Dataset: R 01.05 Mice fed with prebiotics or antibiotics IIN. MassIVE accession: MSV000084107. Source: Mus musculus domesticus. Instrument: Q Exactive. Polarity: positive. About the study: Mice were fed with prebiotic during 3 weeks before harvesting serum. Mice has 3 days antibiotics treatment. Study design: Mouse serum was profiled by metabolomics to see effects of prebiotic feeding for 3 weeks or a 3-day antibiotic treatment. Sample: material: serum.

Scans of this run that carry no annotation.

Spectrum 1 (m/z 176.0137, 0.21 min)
strong (>30%): 125.0028 106.9924 97.0082 55.9353
medium (5-30%): 176.0138 158.0030 153.9559 146.9615 135.9453 128.9509 125.9612 88.9688 78.9978
weak (<5%): 158.9612 158.0602 148.0186 130.0658 130.0082 107.9509 102.0554 90.9482 72.9379 70.9586 60.9874

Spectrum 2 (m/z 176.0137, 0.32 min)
strong (>30%): 125.0028 106.9924 97.0082 55.9353
medium (5-30%): 176.0134 158.0032 153.9563 146.9614 135.9454 128.9510 125.9617 88.9691 78.9978 72.9379
weak (<5%): 158.9616 148.0194 130.0085 107.9510 102.0555 90.9485 89.9404 70.9587

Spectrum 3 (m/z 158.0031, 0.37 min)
strong (>30%): 125.0028 106.9924 97.0082 55.9353
medium (5-30%): 146.9617 135.9454 128.9511 111.9689 78.9978 72.9380 70.9426 53.0395
weak (<5%): 153.9557 141.0182 141.0005 129.9790 125.9612 112.0760 107.9509 95.0499 90.9482 88.9691 88.9529 54.9477

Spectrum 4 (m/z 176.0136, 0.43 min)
strong (>30%): 125.0028 106.9924 97.0082 55.9353
medium (5-30%): 176.0135 158.0029 153.9560 146.9614 135.9455 128.9509 88.9690 78.9976
weak (<5%): 158.9612 130.0651 125.9614 107.9510 102.0556 90.9480 72.9378 71.9300 60.9876

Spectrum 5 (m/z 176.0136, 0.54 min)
strong (>30%): 125.0028 106.9924 97.0082 55.9353
medium (5-30%): 176.0135 158.0032 153.9565 146.9615 135.9459 128.9511 88.9693 78.9977
weak (<5%): 158.9612 130.0655 125.9614 107.9509 102.0556 90.9485 72.9380

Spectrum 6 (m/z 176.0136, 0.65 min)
strong (>30%): 125.0028 106.9924 97.0082 55.9353
medium (5-30%): 176.0137 158.0032 153.9560 146.9616 135.9454 128.9510 88.9692 78.9977 72.9379
weak (<5%): 158.9615 148.0183 130.0653 130.0497 125.9613 107.9511 102.0555 90.9483 73.9457 70.9588

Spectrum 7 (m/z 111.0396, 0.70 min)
strong (>30%): 56.9657
medium (5-30%): 106.0045 101.0259 87.9943
weak (<5%): 105.0039 83.0153 69.9838 60.0453 60.0231

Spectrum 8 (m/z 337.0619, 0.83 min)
strong (>30%): 337.0618
medium (5-30%): 279.0552 204.0244 203.0767 178.0094 175.0455 132.0034 62.9825
weak (<5%): 296.1763 261.0450 247.0670 233.0509 217.0558 146.0194 138.0531 61.9748

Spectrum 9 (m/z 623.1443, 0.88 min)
strong (>30%): 331.0536
medium (5-30%): 287.0548 56.9657
weak (<5%): 606.7815 305.0648 225.0553 150.0337 130.8264

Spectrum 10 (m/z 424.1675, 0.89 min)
strong (>30%): 132.0769 90.0556
weak (<5%): 288.8065 283.7277

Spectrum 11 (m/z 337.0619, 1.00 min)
strong (>30%): 337.0618
medium (5-30%): 279.0580 204.0246 203.0767 132.0033 62.9826
weak (<5%): 333.0036 233.0504 221.0522 217.0559 204.0856 178.0091 175.0457 160.0352 146.0189 138.0524 111.8755 101.8559 72.0815 61.9749 61.0453

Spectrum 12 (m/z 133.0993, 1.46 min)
strong (>30%): 87.1004
medium (5-30%): 86.0971 70.0741
weak (<5%): 69.0706
